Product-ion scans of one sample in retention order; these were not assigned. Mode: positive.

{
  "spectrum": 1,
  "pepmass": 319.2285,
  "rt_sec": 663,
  "peaks": [[123.080, 53], [160.125, 59], [184.887, 131], [252.873, 95], [267.091, 54], [273.050, 53], [279.144, 55], [280.176, 53], [317.117, 96], [319.225, 999]]
}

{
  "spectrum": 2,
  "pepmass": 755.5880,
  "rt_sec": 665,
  "peaks": [[226.954, 95], [245.151, 80], [413.271, 69], [710.385, 477], [711.377, 999], [712.382, 785], [713.380, 121], [714.384, 76], [752.418, 147], [752.628, 82]]
}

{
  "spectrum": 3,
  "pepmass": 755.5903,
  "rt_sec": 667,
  "peaks": [[217.119, 128], [226.957, 120], [257.152, 135], [329.208, 126], [362.924, 126], [695.335, 145], [710.385, 583], [711.380, 999], [712.384, 558], [713.382, 196]]
}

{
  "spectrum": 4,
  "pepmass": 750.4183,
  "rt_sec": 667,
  "peaks": [[158.964, 37], [226.951, 61], [653.315, 39], [695.353, 48], [709.378, 999], [710.382, 600], [711.378, 554], [712.384, 127], [746.848, 84], [747.845, 80]]
}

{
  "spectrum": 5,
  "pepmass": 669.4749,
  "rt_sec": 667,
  "peaks": [[158.964, 80], [226.949, 170], [247.134, 74], [263.157, 47], [362.928, 147], [430.911, 110], [590.078, 48], [666.972, 53], [667.399, 130], [669.467, 999]]
}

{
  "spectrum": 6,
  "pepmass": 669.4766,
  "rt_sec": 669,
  "peaks": [[158.965, 48], [226.951, 125], [283.256, 29], [362.932, 38], [430.914, 25], [666.987, 52], [667.393, 38], [667.491, 65], [667.552, 30], [669.467, 999]]
}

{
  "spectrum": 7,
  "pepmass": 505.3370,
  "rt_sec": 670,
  "peaks": [[184.885, 285], [193.116, 309], [252.246, 291], [263.064, 999], [435.163, 309], [439.145, 380], [488.316, 529], [502.450, 280], [503.434, 309], [503.518, 470]]
}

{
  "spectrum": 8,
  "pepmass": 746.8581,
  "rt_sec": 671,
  "peaks": [[226.954, 120], [314.261, 51], [472.894, 69], [494.566, 127], [497.357, 51], [693.345, 102], [709.376, 999], [710.376, 328], [711.373, 149], [744.822, 135]]
}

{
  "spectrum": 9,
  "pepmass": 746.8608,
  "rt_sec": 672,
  "peaks": [[158.963, 128], [200.949, 108], [336.924, 77], [494.545, 151], [675.361, 85], [693.351, 185], [709.374, 999], [710.381, 350], [711.374, 151], [744.823, 154]]
}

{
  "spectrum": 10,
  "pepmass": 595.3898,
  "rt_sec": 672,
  "peaks": [[158.961, 156], [226.949, 252], [362.917, 124], [441.212, 179], [456.837, 135], [497.276, 999], [498.277, 642], [553.337, 288], [554.332, 158], [591.527, 112]]
}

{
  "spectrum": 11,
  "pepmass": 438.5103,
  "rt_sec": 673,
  "peaks": [[172.118, 400], [242.284, 669], [270.968, 417], [271.148, 382], [353.665, 443], [371.160, 999], [373.244, 382], [428.224, 435], [429.334, 426], [435.340, 391]]
}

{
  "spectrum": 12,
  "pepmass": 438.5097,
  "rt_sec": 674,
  "peaks": [[194.077, 591], [214.256, 578], [242.284, 999], [245.092, 736], [301.171, 552], [312.043, 565], [371.157, 618], [382.451, 631], [423.302, 591], [435.286, 618]]
}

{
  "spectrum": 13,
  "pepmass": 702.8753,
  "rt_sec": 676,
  "peaks": [[158.964, 489], [226.951, 999], [362.931, 421], [430.913, 786], [431.916, 116], [498.901, 203], [566.898, 291], [661.289, 154], [698.928, 124], [698.985, 120]]
}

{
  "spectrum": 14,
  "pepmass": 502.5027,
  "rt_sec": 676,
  "peaks": [[184.892, 728], [226.950, 999], [252.921, 663], [265.968, 489], [291.134, 652], [320.864, 945], [321.233, 532], [389.857, 586], [437.182, 510], [500.495, 673]]
}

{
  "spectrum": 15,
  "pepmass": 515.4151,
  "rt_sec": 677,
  "peaks": [[178.022, 118], [183.051, 109], [193.119, 775], [194.124, 169], [205.117, 178], [237.110, 999], [238.108, 195], [457.284, 113], [471.421, 139], [513.257, 116]]
}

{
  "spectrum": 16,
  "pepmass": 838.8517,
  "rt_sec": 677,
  "peaks": [[158.963, 170], [226.950, 999], [294.937, 120], [362.921, 231], [430.921, 175], [566.883, 128], [585.446, 110], [634.869, 168], [702.864, 147], [770.851, 155]]
}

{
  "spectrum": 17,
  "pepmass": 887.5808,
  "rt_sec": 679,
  "peaks": [[226.950, 430], [362.926, 324], [494.564, 778], [495.574, 320], [549.253, 212], [550.239, 193], [591.258, 510], [592.255, 183], [609.273, 999], [610.274, 350]]
}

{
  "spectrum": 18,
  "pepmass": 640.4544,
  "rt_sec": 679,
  "peaks": [[226.950, 999], [305.128, 645], [321.183, 734], [373.152, 645], [424.384, 683], [494.850, 620], [529.018, 632], [574.984, 620], [605.917, 671], [637.896, 645]]
}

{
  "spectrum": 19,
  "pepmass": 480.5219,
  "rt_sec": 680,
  "peaks": [[226.949, 26], [228.231, 72], [256.261, 69], [257.267, 26], [285.296, 29], [371.179, 30], [413.259, 30], [413.285, 28], [441.297, 33], [480.515, 999]]
}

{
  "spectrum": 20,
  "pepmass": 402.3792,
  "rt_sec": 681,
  "peaks": [[129.990, 897], [132.080, 761], [133.089, 693], [150.093, 829], [231.082, 443], [265.963, 999], [291.239, 523], [370.099, 420], [371.130, 432], [400.342, 556]]
}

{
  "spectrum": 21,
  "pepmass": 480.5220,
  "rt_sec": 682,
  "peaks": [[140.146, 313], [229.240, 540], [254.282, 286], [256.263, 999], [257.267, 448], [284.294, 432], [285.293, 281], [409.487, 303], [441.294, 346], [460.297, 281]]
}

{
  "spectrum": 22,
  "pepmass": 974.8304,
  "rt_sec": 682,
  "peaks": [[158.965, 132], [160.968, 117], [226.950, 558], [362.927, 194], [430.913, 224], [494.565, 999], [495.567, 355], [496.566, 149], [702.866, 155], [770.851, 122]]
}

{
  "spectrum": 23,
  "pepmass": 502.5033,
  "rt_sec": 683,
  "peaks": [[158.961, 352], [184.891, 471], [188.987, 352], [225.067, 345], [226.950, 999], [227.957, 493], [320.871, 478], [437.238, 682], [438.244, 359], [476.800, 359]]
}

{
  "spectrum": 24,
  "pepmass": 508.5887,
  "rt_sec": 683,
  "peaks": [[146.107, 500], [171.062, 478], [226.948, 619], [228.225, 478], [268.294, 564], [313.137, 489], [441.295, 500], [469.328, 999], [505.523, 543], [506.546, 749]]
}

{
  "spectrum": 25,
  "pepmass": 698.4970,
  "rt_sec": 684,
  "peaks": [[119.085, 131], [226.951, 999], [253.139, 133], [288.923, 124], [430.914, 204], [498.899, 119], [566.885, 209], [669.965, 154], [696.642, 128], [698.488, 788]]
}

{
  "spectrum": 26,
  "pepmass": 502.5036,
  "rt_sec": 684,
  "peaks": [[97.101, 187], [117.100, 209], [226.952, 999], [336.181, 329], [362.922, 388], [388.851, 263], [389.863, 227], [468.302, 198], [499.422, 187], [500.519, 238]]
}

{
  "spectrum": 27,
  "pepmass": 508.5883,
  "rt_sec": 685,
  "peaks": [[226.951, 954], [242.287, 999], [371.163, 879], [373.222, 939], [439.158, 879], [441.312, 775], [469.328, 805], [505.511, 775], [506.411, 909], [506.850, 760]]
}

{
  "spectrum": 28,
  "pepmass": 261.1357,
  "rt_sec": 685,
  "peaks": [[133.087, 999], [190.985, 842], [217.120, 803], [242.892, 685], [248.074, 705], [248.140, 999], [259.023, 529], [259.099, 803], [259.147, 764]]
}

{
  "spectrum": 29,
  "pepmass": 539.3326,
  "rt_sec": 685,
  "peaks": [[197.134, 292], [260.883, 297], [265.968, 364], [284.298, 380], [336.926, 447], [502.510, 395], [536.574, 999], [536.613, 921], [537.578, 952], [537.611, 697]]
}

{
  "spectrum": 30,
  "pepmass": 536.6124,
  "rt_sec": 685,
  "peaks": [[200.961, 90], [226.957, 84], [252.048, 84], [284.294, 137], [284.333, 90], [492.549, 93], [533.581, 112], [533.860, 105], [534.346, 92], [536.608, 999]]
}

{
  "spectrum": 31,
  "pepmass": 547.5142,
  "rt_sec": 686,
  "peaks": [[243.942, 67], [481.258, 61], [503.494, 90], [511.729, 59], [544.340, 85], [544.538, 79], [545.383, 155], [545.492, 106], [545.549, 104], [547.508, 999]]
}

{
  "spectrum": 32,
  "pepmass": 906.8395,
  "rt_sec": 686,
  "peaks": [[158.964, 158], [226.953, 999], [294.935, 148], [362.927, 161], [498.908, 146], [566.882, 202], [634.880, 374], [635.883, 154], [702.850, 143], [770.864, 265]]
}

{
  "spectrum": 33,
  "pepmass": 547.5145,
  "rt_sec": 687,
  "peaks": [[126.050, 39], [158.965, 45], [270.308, 37], [278.902, 39], [328.318, 43], [330.213, 46], [481.261, 55], [545.486, 60], [545.569, 54], [547.507, 999]]
}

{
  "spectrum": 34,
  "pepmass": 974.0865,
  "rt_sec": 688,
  "peaks": [[226.950, 422], [294.940, 72], [362.923, 184], [430.907, 96], [494.567, 999], [495.570, 253], [496.579, 118], [566.894, 104], [770.852, 107], [838.831, 115]]
}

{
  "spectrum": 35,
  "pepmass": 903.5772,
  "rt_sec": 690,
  "peaks": [[226.952, 999], [362.930, 158], [430.915, 245], [498.899, 178], [531.241, 147], [625.268, 174], [634.877, 327], [702.851, 238], [770.835, 166], [901.589, 131]]
}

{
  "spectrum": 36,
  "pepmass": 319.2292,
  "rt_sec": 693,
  "peaks": [[135.085, 373], [188.197, 338], [205.176, 310], [231.183, 310], [252.935, 619], [257.894, 338], [316.201, 303], [317.197, 999], [317.247, 345], [317.281, 556]]
}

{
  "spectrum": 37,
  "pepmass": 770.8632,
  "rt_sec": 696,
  "peaks": [[159.041, 213], [227.061, 999], [431.124, 179], [489.046, 109], [499.149, 471], [500.140, 155], [567.157, 333], [635.179, 118], [703.186, 125], [727.834, 104]]
}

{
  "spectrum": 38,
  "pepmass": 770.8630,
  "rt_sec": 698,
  "peaks": [[159.041, 191], [227.061, 999], [228.064, 162], [363.104, 302], [431.120, 321], [494.805, 134], [499.137, 265], [567.167, 242], [635.182, 206], [727.828, 169]]
}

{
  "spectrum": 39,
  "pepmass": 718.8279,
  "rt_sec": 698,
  "peaks": [[159.041, 729], [185.063, 436], [227.058, 920], [244.057, 523], [431.125, 571], [448.127, 840], [515.116, 460], [516.142, 483], [717.011, 483], [717.136, 999]]
}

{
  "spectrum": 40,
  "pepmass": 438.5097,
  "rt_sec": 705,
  "peaks": [[135.065, 348], [149.093, 585], [198.072, 266], [215.188, 296], [227.061, 237], [263.207, 311], [327.391, 303], [371.343, 999], [391.886, 348], [418.326, 281]]
}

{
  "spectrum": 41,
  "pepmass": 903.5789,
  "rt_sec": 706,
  "peaks": [[227.062, 999], [363.104, 209], [460.452, 178], [492.488, 168], [520.497, 371], [538.522, 166], [567.162, 199], [635.176, 205], [636.191, 168], [771.224, 284]]
}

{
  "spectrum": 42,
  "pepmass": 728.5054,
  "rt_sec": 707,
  "peaks": [[227.059, 347], [321.020, 319], [353.063, 188], [499.139, 202], [608.669, 148], [639.474, 162], [685.761, 999], [686.777, 478], [687.775, 478], [724.152, 191]]
}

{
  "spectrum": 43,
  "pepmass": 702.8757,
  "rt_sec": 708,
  "peaks": [[159.040, 814], [227.062, 997], [295.091, 140], [363.102, 349], [431.123, 999], [499.142, 349], [567.167, 285], [699.323, 134], [699.842, 145], [700.320, 163]]
}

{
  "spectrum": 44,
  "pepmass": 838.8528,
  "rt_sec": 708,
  "peaks": [[159.039, 629], [227.060, 999], [363.100, 458], [431.120, 161], [499.134, 249], [567.168, 239], [569.167, 245], [635.180, 357], [703.210, 391], [771.239, 157]]
}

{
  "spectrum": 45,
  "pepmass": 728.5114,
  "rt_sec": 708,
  "peaks": [[159.041, 61], [227.061, 74], [235.241, 55], [499.141, 56], [685.765, 999], [686.060, 59], [686.775, 493], [687.779, 151], [688.763, 98], [698.709, 68]]
}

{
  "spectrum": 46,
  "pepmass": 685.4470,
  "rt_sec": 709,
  "peaks": [[159.041, 348], [214.263, 249], [227.063, 381], [347.352, 282], [363.113, 319], [431.113, 336], [479.335, 228], [496.678, 228], [681.708, 290], [683.771, 999]]
}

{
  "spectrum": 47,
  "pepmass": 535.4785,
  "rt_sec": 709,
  "peaks": [[159.040, 521], [227.063, 999], [227.916, 489], [289.298, 489], [363.097, 478], [363.970, 489], [466.324, 478], [492.793, 619], [532.688, 478], [533.126, 554]]
}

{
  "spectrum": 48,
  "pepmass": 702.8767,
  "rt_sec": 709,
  "peaks": [[159.042, 529], [227.061, 999], [295.081, 171], [363.103, 354], [431.124, 848], [499.145, 225], [567.163, 212], [670.292, 136], [699.313, 157], [699.823, 240]]
}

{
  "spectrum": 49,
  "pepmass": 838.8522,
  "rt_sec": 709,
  "peaks": [[159.042, 122], [227.062, 999], [228.057, 114], [295.080, 105], [431.122, 243], [499.150, 108], [567.161, 484], [568.180, 99], [635.182, 287], [703.199, 260]]
}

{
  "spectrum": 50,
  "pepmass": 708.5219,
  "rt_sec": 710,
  "peaks": [[159.035, 266], [439.416, 395], [495.507, 999], [496.510, 558], [551.597, 938], [552.599, 289], [553.604, 292], [607.686, 535], [663.774, 791], [664.777, 390]]
}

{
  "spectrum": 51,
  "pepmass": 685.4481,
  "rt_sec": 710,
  "peaks": [[227.008, 747], [683.599, 999]]
}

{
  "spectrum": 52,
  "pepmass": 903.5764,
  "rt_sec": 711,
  "peaks": [[227.006, 860], [363.014, 406], [460.331, 426], [519.370, 339], [520.370, 999], [521.373, 429], [606.429, 392], [703.512, 330], [771.038, 516], [886.762, 350]]
}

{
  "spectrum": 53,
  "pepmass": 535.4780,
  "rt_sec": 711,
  "peaks": [[115.138, 732], [130.019, 816], [159.004, 915], [167.128, 915], [227.008, 832], [282.345, 949], [292.224, 816], [328.962, 882], [334.025, 732], [533.613, 999]]
}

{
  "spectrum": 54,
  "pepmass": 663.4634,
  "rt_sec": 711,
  "peaks": [[227.007, 298], [383.232, 226], [439.308, 802], [440.314, 226], [441.315, 217], [495.387, 999], [496.386, 382], [551.458, 255], [607.540, 547], [661.596, 330]]
}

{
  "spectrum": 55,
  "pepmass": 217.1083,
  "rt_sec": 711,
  "peaks": [[147.085, 952], [147.141, 906], [156.170, 813], [197.028, 999], [215.143, 557], [215.179, 929]]
}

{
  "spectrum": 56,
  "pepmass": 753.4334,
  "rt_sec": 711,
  "peaks": [[227.009, 138], [419.351, 92], [685.600, 999], [686.604, 463], [687.610, 175], [709.558, 177], [710.549, 91], [711.553, 114], [712.549, 131], [751.678, 85]]
}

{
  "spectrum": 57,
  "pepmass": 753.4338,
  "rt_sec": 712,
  "peaks": [[158.964, 67], [226.947, 102], [362.931, 61], [685.435, 999], [686.435, 535], [687.441, 177], [709.371, 89], [710.384, 70], [711.382, 181], [712.375, 70]]
}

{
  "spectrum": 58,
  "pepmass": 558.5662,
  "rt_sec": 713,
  "peaks": [[158.962, 764], [294.949, 804], [354.882, 999], [358.160, 823], [365.812, 804], [389.867, 842], [464.518, 940], [493.130, 862], [555.471, 804], [556.820, 842]]
}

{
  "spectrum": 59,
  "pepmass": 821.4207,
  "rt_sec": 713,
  "peaks": [[157.091, 53], [159.110, 63], [163.122, 116], [164.141, 79], [226.952, 237], [536.604, 51], [685.430, 999], [686.433, 462], [687.435, 62], [728.439, 54]]
}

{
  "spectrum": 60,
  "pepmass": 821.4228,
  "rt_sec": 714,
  "peaks": [[161.106, 243], [164.148, 87], [226.949, 134], [430.914, 115], [485.782, 85], [685.435, 999], [686.436, 542], [687.448, 259], [688.435, 110], [699.007, 90]]
}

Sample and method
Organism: Cyanobacteria
Acquired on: maXis
Preparation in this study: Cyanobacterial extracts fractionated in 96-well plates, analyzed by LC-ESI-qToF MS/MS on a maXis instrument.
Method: LC-ESI-qToF MS/MS, maXis
Project: Cyanobacteria
